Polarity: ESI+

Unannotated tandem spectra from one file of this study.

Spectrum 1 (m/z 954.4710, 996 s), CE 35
840.6825 147
840.9327 271
841.1829 260
841.4332 150
881.1964 428
881.4465 886
881.6963 999
881.9461 671
882.1964 392
882.4470 173

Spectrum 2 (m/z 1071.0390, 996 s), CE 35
930.4754 428
930.7256 486
998.5075 529
998.7577 597
1005.5063 537
1005.7564 628
1006.0061 481
1043.2039 609
1043.5376 999
1043.8715 825

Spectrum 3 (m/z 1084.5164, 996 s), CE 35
948.4623 436
1011.9877 444
1012.2383 580
1012.4882 570
1018.9861 457
1019.2362 795
1019.4855 999
1019.7361 859
1043.5381 676
1043.8713 558

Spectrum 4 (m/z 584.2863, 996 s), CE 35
173.0921 244
201.0869 999
544.2705 247
544.4704 272
566.6764 290
566.8766 323
577.0819 298
577.2818 438
577.4810 338
577.6809 300

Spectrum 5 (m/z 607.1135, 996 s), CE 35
324.6657 344
585.3161 267
585.6496 313
585.9844 197
587.2877 999
587.7886 638
588.2891 245
591.6543 290
593.1064 237
593.3075 195

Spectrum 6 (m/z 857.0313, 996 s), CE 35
263.1390 326
527.7403 274
528.2414 167
577.2746 999
577.7761 704
578.2777 237
705.3321 152
783.1556 124
792.3417 190
842.3937 121

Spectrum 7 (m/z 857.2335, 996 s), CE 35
263.1392 243
527.7405 260
528.2421 149
577.2748 999
577.7762 680
578.2774 226
782.9044 171
783.1551 188
792.3422 146
814.6106 135

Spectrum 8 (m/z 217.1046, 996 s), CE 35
80.9478 111
126.0913 147
176.9718 999
189.0797 516
194.9825 216
198.1123 426
199.9880 128
200.1279 136
207.0903 480
208.0140 332

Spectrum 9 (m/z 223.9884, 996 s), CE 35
114.0657 31
134.0596 53
182.9615 393
183.9373 32
199.9964 81
200.9722 999
201.9477 60
201.9724 57
206.1173 25
223.9857 27

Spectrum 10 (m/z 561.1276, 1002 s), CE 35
201.0866 999
324.6657 711
391.8606 392
482.2195 210
527.7809 350
527.9486 382
528.1147 492
528.2821 234
546.4537 270
546.6209 239

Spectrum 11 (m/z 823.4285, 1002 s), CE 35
687.3461 625
687.8477 440
713.3608 379
713.6947 433
751.3930 999
751.8951 650
766.9133 358
805.9201 572
806.1705 519
806.9108 380

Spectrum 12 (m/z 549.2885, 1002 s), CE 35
197.1287 297
324.6663 779
353.1823 669
391.8614 430
392.1956 266
482.2206 999
482.7213 416
506.2669 233
509.1010 284
509.2681 283

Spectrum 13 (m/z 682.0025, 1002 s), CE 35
263.1383 106
367.2329 116
394.2442 132
412.2547 248
544.9192 553
545.2534 468
545.5877 216
577.2744 999
577.7759 601
578.2775 197

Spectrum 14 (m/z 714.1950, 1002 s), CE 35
263.1386 168
527.7405 131
577.2747 999
577.7761 666
578.2773 242
678.6764 123
678.8432 280
679.0101 344
679.1770 302
679.3439 191

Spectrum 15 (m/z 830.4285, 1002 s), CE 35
412.1466 525
481.1680 964
499.1788 999
594.2523 752
764.0767 661
764.4112 836
769.9085 537
796.0783 570
802.0987 648
811.3580 570

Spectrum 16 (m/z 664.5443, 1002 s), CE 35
499.1781 457
528.9696 463
575.3035 541
623.5888 453
641.0969 704
641.3479 999
641.5984 670
653.9356 519
654.1355 688
654.3356 663

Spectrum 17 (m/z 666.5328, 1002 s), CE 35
587.2879 948
587.7891 526
630.8038 999
631.3053 639
646.9891 469
652.6586 417
652.9928 412
655.9266 440
656.1265 439
656.3267 404

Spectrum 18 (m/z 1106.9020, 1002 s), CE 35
916.4742 598
964.1871 766
964.5211 662
1015.5102 515
1031.5007 535
1033.5222 666
1033.8578 635
1039.5283 999
1039.8621 909
1040.1960 522

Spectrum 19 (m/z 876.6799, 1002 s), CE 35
823.4308 575
823.6800 999
823.9289 932
824.1783 553
824.4284 258
824.6783 80

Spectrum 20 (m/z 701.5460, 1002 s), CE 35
658.9466 581
659.1460 999
659.3449 928
659.5441 586
659.7441 291
659.9446 112
660.1446 33

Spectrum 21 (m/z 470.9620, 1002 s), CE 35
353.1818 257
434.8418 999
435.0422 603
435.2428 227
438.2427 252
438.4439 371
446.7004 306
453.7085 179
457.2577 170
457.4591 178

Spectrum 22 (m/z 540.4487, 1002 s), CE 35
198.1489 156
209.1648 303
314.2800 688
336.2279 183
343.3065 925
424.3165 288
435.3325 387
453.3429 781
522.4372 999
523.4406 225

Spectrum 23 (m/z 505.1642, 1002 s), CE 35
329.0968 805
391.1302 530
423.1176 201
425.1395 320
432.1307 525
448.1423 630
488.1379 318
496.1581 242
496.6508 999
497.1518 382

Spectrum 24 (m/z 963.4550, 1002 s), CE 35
850.1681 125
850.4183 234
850.6686 199
850.9193 99
890.6825 405
890.9324 878
891.1823 999
891.4320 697
891.6820 422
891.9322 171

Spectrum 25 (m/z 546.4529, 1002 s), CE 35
197.1286 340
324.6660 559
353.1820 560
391.8610 409
392.1953 266
482.2200 999
482.7209 420
506.0986 225
506.2648 288
509.1008 247

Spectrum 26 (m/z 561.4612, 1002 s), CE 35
201.0869 999
324.6657 638
391.8609 353
527.7805 219
527.9474 272
528.1150 316
528.2819 285
544.3491 759
545.3529 270
546.7849 243

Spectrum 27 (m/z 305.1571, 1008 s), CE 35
175.0334 320
182.1166 141
236.9063 137
261.1307 230
276.8965 336
281.8740 322
282.9721 226
287.1263 999
287.2364 186
305.1569 846

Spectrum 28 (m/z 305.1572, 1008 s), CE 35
175.0341 252
180.1017 92
217.1196 999
236.9070 100
261.1312 112
276.8968 184
281.8742 259
287.1033 283
287.1261 522
305.1569 223

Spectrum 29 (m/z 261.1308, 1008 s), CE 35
219.8976 652
233.1060 34
237.8695 44
237.9082 999
238.9104 39
243.1008 73
243.1742 24
243.2107 70
255.9185 80

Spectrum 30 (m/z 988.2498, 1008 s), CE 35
843.4008 251
843.7349 330
844.0689 222
881.7434 732
882.0773 999
882.4112 698
882.7449 354
919.4383 210
919.7722 304
920.1059 217

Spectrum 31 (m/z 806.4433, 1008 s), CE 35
681.3671 843
681.8697 651
730.3936 895
730.7280 999
731.0619 563
739.7495 731
740.0842 978
740.4180 605
745.8887 758
763.0790 607

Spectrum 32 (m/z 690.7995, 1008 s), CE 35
289.1503 264
418.1927 448
460.1669 159
489.2299 999
490.2331 191
602.3141 519
603.3169 130
632.2128 311
632.7605 101
681.7938 157

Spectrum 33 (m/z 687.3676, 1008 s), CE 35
634.3395 873
634.5061 890
634.6732 639
648.8447 936
649.0116 999
649.1786 689
659.6827 657
659.8495 649
662.6843 589
662.8512 564

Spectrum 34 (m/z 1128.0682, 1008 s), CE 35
898.4340 263
983.9820 310
984.4815 239
992.4916 944
992.9928 999
993.4943 391
1028.0104 322
1028.5114 380
1034.0101 275
1034.5094 354

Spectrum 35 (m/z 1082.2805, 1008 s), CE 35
1005.2531 46
1005.5020 80
1005.7520 90
1006.0029 62
1009.5087 380
1009.7580 875
1010.0074 999
1010.2565 779
1010.5062 421
1010.7554 140

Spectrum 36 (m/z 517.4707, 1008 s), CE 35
455.7713 999
456.2728 464
475.7646 183
476.0150 182
506.8629 465
507.0629 485
507.2626 262
510.2663 310
510.4666 236
510.6670 283

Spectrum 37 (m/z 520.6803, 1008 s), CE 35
422.7246 532
423.2260 243
448.2484 152
472.2588 999
472.7602 572
473.2617 153
502.4980 326
510.2746 510
510.6087 444
510.9426 202

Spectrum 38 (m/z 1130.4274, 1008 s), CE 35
772.2428 443
790.2551 943
807.2810 499
919.3102 476
937.3219 999
954.3478 750
1023.3692 411
1024.3546 599
1041.3793 557
1112.4163 688

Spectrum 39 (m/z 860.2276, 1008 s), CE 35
263.1368 228
527.7395 233
528.2407 152
577.2736 999
577.7750 665
578.2766 261
787.1498 148
787.4001 145
792.3415 167
831.2151 124

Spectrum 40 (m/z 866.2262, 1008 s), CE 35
765.3844 32
804.6040 61
804.8041 66
805.0037 52
807.8095 393
808.0085 909
808.2075 999
808.4066 772
808.6058 451
808.8054 187

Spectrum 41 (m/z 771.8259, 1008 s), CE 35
289.1503 407
418.1927 560
489.2298 999
602.3138 402
686.2706 283
735.8042 422
736.3045 286
749.3816 239
753.8142 319
754.3178 241

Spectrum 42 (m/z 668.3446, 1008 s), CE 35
610.3183 192
610.5682 201
614.8201 680
615.0706 999
615.3210 786
615.5715 393
628.3293 511
639.5872 169
639.8376 268
640.0884 227

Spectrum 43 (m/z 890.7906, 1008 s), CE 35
403.1798 360
628.3284 615
813.7544 327
819.4245 652
819.7584 999
820.0926 717
820.4275 351
852.7812 348
853.1153 278
856.1094 324

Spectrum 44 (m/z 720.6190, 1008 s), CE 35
277.0856 333
669.8608 547
670.1109 999
670.3613 546
679.6073 327
691.2962 569
701.3830 349
701.7162 361
704.8702 401
711.7575 326

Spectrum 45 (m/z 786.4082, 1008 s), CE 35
765.3984 368
765.6487 608
765.8991 505
766.1498 282
768.6486 200
772.9008 594
773.1509 999
773.4010 845
773.6516 487
773.9018 211

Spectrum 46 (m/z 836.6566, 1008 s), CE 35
820.3992 346
821.9010 393
822.1522 458
822.4031 391
823.3993 317
823.6487 293
824.6516 586
824.9016 999
825.1516 716
825.4018 466

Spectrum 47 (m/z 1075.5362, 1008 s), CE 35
1002.7516 468
1003.0022 596
1003.2524 477
1009.7505 533
1010.0004 703
1010.2512 542
1048.8628 655
1049.1970 999
1049.5305 928
1049.8647 523

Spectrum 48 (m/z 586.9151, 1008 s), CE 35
520.2843 64
524.5371 933
524.7873 999
525.0376 587
525.2883 255
525.5389 66
546.7034 66
574.9922 137
575.3264 116
575.6609 69

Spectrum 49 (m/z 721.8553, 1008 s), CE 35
646.6654 42
670.6695 42
670.8374 52
673.3407 394
673.5074 854
673.6738 999
673.8403 751
674.0070 413
674.1740 225
674.3409 100

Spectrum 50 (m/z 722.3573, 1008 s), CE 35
646.6643 36
670.8365 42
673.3406 368
673.5072 803
673.6736 999
673.8401 799
674.0067 499
674.1734 246
674.3404 115
674.5073 47

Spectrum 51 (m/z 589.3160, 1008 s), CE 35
524.5370 925
524.7874 999
525.0380 582
525.2884 261
556.2959 96
556.4387 103
568.1587 109
568.3021 82
574.9912 92
575.3258 84

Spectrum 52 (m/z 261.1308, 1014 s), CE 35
219.8976 312
220.9768 109
233.0707 180
233.1058 593
237.9081 999
238.9876 109
243.1007 258
243.2104 108
243.9928 117
255.9186 150

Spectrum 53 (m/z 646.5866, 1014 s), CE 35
316.1496 168
541.2977 267
588.8107 200
593.0627 799
593.3130 999
593.5634 731
593.8140 321
617.8295 192
618.0802 273
618.3307 197

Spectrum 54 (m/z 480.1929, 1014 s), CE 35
304.1542 62
394.1684 426
394.6697 155
428.6795 67
430.6585 999
431.1592 371
431.6602 81
451.6818 102
471.1871 57
471.6828 44

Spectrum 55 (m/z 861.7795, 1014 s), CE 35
316.1485 366
541.2968 461
784.7444 301
790.4140 709
790.7480 999
791.0821 686
791.4163 324
823.4371 236
823.7711 337
824.1050 246

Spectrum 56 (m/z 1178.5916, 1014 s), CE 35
983.4862 608
983.9875 628
1034.0105 410
1034.5076 650
1043.0157 844
1043.5166 999
1044.0176 445
1119.0634 540
1119.5642 825
1120.0656 470

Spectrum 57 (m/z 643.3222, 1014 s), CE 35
401.2030 134
451.2293 128
514.2868 230
561.2825 162
576.6157 187
576.9503 160
580.2723 999
581.2754 307
625.3121 754
625.8137 419

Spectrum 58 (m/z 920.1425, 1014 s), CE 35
371.2401 465
527.3300 355
597.8459 398
598.3469 254
655.3878 221
768.4728 175
782.8712 999
783.3732 769
783.8741 305
897.5153 434

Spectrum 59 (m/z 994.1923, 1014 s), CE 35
352.1985 92
845.4738 88
888.1544 80
888.4886 121
888.8220 90
894.4919 76
926.4991 653
926.8312 999
927.1630 740
927.4959 366

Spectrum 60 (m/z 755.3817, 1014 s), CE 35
352.1978 316
704.6094 657
704.8599 999
705.1103 810
705.3613 469
739.8732 317
740.1231 500
740.3744 454
740.6242 373
744.6266 360

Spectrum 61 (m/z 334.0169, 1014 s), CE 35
248.0139 383
264.9604 54
285.1459 403
286.1495 89
292.9901 441
303.1566 141
304.9529 49
311.0006 999
312.0038 101
329.0110 129

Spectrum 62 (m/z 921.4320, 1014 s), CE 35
490.2333 526
616.2806 635
634.2913 680
730.3237 564
748.3340 516
787.3449 667
788.3475 550
805.3558 568
904.4240 999
905.4263 960

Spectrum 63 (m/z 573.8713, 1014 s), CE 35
173.0919 573
201.0871 924
433.2236 725
545.7186 473
556.5447 539
561.1502 665
561.2932 658
561.4357 999
561.5805 784
561.7234 595

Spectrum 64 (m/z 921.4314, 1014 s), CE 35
418.1925 377
489.2297 693
602.3138 604
615.2768 705
633.2875 738
729.3200 620
747.3304 506
786.3414 753
804.3519 590
903.4202 999

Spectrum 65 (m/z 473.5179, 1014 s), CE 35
141.0655 193
159.0761 188
169.0603 168
187.0710 999
394.1688 174
405.4917 243
405.8262 142
438.5031 198
461.5097 339
461.8442 240

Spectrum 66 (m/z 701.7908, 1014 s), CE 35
311.1320 469
440.1746 631
460.1671 258
511.2117 999
599.7524 428
608.7574 947
609.2586 511
624.2957 357
683.7787 285
692.7838 324

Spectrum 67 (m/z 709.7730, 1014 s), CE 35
567.2061 267
567.7074 134
607.7351 122
616.7404 999
617.2411 508
617.7423 135
651.2334 103
660.2382 550
660.7394 287
700.7670 94

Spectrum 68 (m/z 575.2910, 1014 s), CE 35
191.0910 150
235.1171 396
279.1433 279
323.1694 357
367.1958 238
411.2217 113
455.2485 101
473.2586 225
529.2847 999
530.2882 97

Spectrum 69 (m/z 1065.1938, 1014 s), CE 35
926.8291 20
988.5229 34
988.8563 21
994.1938 615
994.5260 999
994.8583 789
995.1913 397
995.5247 129

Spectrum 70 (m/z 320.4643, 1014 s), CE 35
255.9892 48
271.0999 60
274.0000 27
274.1186 22
277.0952 42
291.9039 25
292.1288 102
303.1408 40
305.1288 999
305.7973 93

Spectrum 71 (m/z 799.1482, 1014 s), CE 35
708.3283 45
708.6624 57
708.9964 35
732.3412 36
745.8965 658
746.1462 999
746.3956 790
746.6456 439
746.8960 169
747.1470 38

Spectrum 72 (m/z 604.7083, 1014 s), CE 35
239.1138 377
279.1338 999
352.1981 207
357.0721 171
580.8960 154
581.0960 153
584.2976 170
584.4979 243
584.6983 154
586.2869 378

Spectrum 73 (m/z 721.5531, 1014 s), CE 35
221.1286 999
249.1234 488
610.3130 370
697.9393 283
700.9423 292
701.5405 485
701.7414 364
710.6138 427
710.8646 375
711.3604 276

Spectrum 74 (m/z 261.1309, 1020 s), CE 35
217.0749 66
219.8977 591
221.0485 656
233.1060 155
233.1654 62
237.9083 831
239.0589 999
243.1009 95
243.2108 189
257.0700 102

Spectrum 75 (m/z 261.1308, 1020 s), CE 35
219.8976 312
220.9771 97
233.1060 160
237.9083 999
238.0392 215
238.9881 108
242.2115 179
243.1005 129
243.9931 114
255.9187 120

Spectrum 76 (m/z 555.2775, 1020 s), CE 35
233.0677 242
277.0942 284
291.1100 154
321.1205 161
335.1360 165
379.1629 139
467.2156 125
511.2421 999
512.2466 128
532.7393 106

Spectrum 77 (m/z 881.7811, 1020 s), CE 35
263.1364 93
577.2736 147
685.8084 110
731.8397 257
732.3411 239
795.4359 98
816.8745 999
817.3759 859
817.8773 346
841.4894 124

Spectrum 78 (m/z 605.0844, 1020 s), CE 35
201.0870 663
229.1546 559
535.2897 571
555.0642 830
555.3146 999
555.5652 615
572.5611 610
596.0791 615
596.3286 795
596.5788 555

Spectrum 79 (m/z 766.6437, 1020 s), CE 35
421.1863 229
473.7185 469
671.7007 273
672.0351 307
701.0457 260
701.3748 234
706.7148 346
707.0492 368
736.2931 999
737.2957 340

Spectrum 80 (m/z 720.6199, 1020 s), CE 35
277.0855 520
481.1603 436
679.6093 443
679.8599 365
691.2973 999
701.3835 493
701.7182 507
704.6204 443
704.8716 677
705.1213 483

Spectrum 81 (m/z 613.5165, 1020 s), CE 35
421.1863 502
550.0487 321
550.2289 931
550.2995 316
571.3210 817
571.5715 999
571.8221 659
578.3195 611
578.5701 813
578.8207 556

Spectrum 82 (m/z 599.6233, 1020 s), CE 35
191.0659 198
229.1179 92
530.2664 100
536.2699 227
536.6038 167
568.6087 170
568.9430 147
574.6122 999
574.9463 885
575.2806 356

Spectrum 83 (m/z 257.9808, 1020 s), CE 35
194.0187 999
195.0222 51
235.8705 40
240.0867 33

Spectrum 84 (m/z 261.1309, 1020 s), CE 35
120.0805 192
233.0706 203
233.1058 429
233.1645 274
237.9081 999
242.2112 280
243.1006 297
243.2120 115
251.1163 145
255.9187 459

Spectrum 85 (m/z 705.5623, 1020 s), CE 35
688.7554 287
688.9555 545
689.1553 508
689.3554 370
689.5555 179
694.7570 539
694.9567 968
695.1559 999
695.3555 652
695.5554 334

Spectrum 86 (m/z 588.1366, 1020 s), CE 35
574.1296 478
574.2966 826
574.4635 817
574.6307 535
576.2963 584
576.4633 512
579.1307 618
579.2979 977
579.4649 999
579.6319 582

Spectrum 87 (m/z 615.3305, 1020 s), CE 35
399.7088 470
476.7642 580
477.2644 247
528.9703 389
529.3042 293
575.3039 999
576.3069 250
578.9153 229
586.2580 224
601.9202 259

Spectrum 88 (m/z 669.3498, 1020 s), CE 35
636.1701 430
636.3369 481
636.5038 344
636.6708 269
654.5083 366
654.6751 841
654.8421 999
655.0090 789
655.1760 485
655.3426 370

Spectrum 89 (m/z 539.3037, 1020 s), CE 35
539.3041 999

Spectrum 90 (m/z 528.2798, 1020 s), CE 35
245.1855 120
444.7213 343
445.2228 164
448.7345 211
453.7266 999
454.2280 488
462.7319 632
463.2333 319
519.2741 306
519.7757 115

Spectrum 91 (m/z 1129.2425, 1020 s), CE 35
1085.2189 579
1085.5530 581
1093.2220 666
1093.5552 651
1099.2258 999
1099.5594 939
1099.8931 562
1116.8997 775
1117.2311 807
1117.5635 558

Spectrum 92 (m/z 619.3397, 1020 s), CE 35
593.5828 781
593.8333 999
594.0840 577
594.3348 310
596.0788 240
596.3291 244
600.5798 818
600.8323 846
601.0825 617
601.3349 241

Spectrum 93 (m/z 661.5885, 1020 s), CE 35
492.3027 169
497.2953 93
506.3003 320
506.8017 190
544.9192 999
545.2533 870
545.5869 396
545.9216 129
577.2744 126
577.7772 80

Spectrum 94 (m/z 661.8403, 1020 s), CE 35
492.3022 141
497.2945 102
497.7912 82
506.2999 341
506.8012 202
544.9188 999
545.2529 890
545.5869 416
545.9213 151
577.2745 118

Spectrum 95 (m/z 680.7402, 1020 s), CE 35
324.6649 332
587.2874 860
587.7881 466
603.8328 300
630.8034 999
631.3047 625
641.1248 296
666.7334 319
666.9340 305
670.3335 309

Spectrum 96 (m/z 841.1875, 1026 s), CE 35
687.3464 594
751.3930 999
751.8951 633
791.1695 595
791.4181 994
791.6695 900
791.9196 596
815.9156 696
816.4169 576
823.6799 615

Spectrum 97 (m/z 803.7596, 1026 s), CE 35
582.3245 390
653.3616 649
671.3720 270
750.3975 287
750.7315 338
756.4012 254
756.7349 274
777.4126 999
777.9138 862
778.4148 353

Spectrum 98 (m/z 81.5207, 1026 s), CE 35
56.9648 999
70.0126 21
79.0178 261

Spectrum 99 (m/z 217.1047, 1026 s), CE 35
80.9475 148
126.0911 285
176.9717 999
193.9899 590
194.9824 635
194.9977 275
198.1123 786
200.1280 252
208.0140 507
212.0004 127

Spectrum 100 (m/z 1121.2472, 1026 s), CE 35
931.4934 567
931.8290 374
1054.5566 567
1054.8905 999
1055.2241 917
1055.5577 555
1091.9008 409
1092.2339 438
1097.9041 491
1098.2378 474

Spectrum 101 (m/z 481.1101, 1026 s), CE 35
246.1563 112
324.6661 237
389.1876 250
446.7014 999
447.2028 282
452.4519 601
452.6519 722
452.8518 480
453.0523 235
453.7084 129

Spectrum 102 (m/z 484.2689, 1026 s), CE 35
452.4510 797
452.6514 999
452.8517 636
453.0523 281
453.2530 86
454.4476 96
458.0494 121
458.2499 197
458.4507 107
475.2681 102

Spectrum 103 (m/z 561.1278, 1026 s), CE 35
173.0924 402
201.0875 811
324.6667 999
391.8618 577
392.1959 333
482.2207 463
527.7825 318
527.9492 547
528.1166 519
528.2836 303

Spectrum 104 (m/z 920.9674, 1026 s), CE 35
707.3389 395
819.9147 512
820.4160 466
863.1919 397
863.4425 401
867.4446 468
867.6940 939
867.9448 999
868.1951 652
868.4460 359

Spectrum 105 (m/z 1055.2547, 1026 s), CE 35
986.8073 275
987.1408 267
1001.4815 340
1001.7296 328
1032.9940 355
1033.2445 788
1033.4946 999
1033.7444 823
1033.9949 535
1034.2467 277

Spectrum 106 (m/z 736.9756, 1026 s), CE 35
664.3412 303
690.7549 416
690.9550 448
694.1570 501
694.3572 944
694.5568 999
694.7573 711
694.9576 427
707.3384 476
707.8419 345

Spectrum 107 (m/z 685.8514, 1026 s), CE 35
480.2089 265
498.2851 270
540.8297 286
544.9196 681
545.2537 642
545.5880 355
554.8271 487
555.3285 317
577.2748 999
577.7763 640

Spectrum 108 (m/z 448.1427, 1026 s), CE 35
317.0945 240
352.1069 78
366.1010 107
375.1093 861
382.1154 154
391.1304 677
396.1130 266
431.1214 125
439.1369 999
440.1310 384

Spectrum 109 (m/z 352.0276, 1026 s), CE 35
221.1067 230
293.1355 110
307.2628 159
311.0005 598
311.9955 107
324.0189 169
329.0112 999
329.9282 46
330.0061 204
347.0219 79

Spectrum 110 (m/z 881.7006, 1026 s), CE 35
841.4381 222
841.6889 219
860.6906 147
860.9412 266
861.1912 215
868.1931 535
868.4431 999
868.6932 899
868.9437 585
869.1942 278

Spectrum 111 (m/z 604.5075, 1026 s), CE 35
239.1138 854
352.1977 523
564.0884 350
580.8971 358
584.2983 851
584.4991 999
584.7004 616
584.9002 387
593.8984 465
594.0989 403

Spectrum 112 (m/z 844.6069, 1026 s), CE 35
328.1619 326
775.7740 302
801.3835 494
808.6381 405
823.3927 423
823.5911 360
826.7963 764
826.9962 999
827.1971 825
827.3972 556

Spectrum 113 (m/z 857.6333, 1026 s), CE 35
263.1390 245
527.7406 228
528.2422 146
577.2749 999
577.7762 789
578.2776 239
782.9040 134
783.1553 137
792.3438 135
828.0172 120

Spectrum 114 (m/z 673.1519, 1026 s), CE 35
587.2883 791
587.7896 455
624.6607 336
624.9948 297
630.8046 999
631.3055 634
633.1365 517
633.3367 818
633.5367 748
633.7366 501

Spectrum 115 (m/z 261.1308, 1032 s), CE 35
231.0619 39
233.1060 62
237.9083 999
239.0591 411
243.1009 135
243.2106 59
249.0695 53
255.9189 687
256.9210 35
257.0694 303

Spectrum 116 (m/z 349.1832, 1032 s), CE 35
291.1198 146
305.1563 111
308.9626 150
321.0544 322
325.8709 311
327.1232 83
331.0390 171
331.1539 244
339.0651 232
349.1829 999

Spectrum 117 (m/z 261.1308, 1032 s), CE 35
193.0743 50
217.1045 120
233.1058 501
237.9081 999
238.9452 70
243.1006 395
243.2107 77
251.1164 243
255.9187 799
256.9561 48

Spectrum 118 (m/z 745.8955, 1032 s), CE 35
239.1139 757
352.1978 965
695.1225 727
695.3730 999
695.6241 784
699.3901 827
699.7246 791
720.6337 531
720.8840 840
721.1348 640
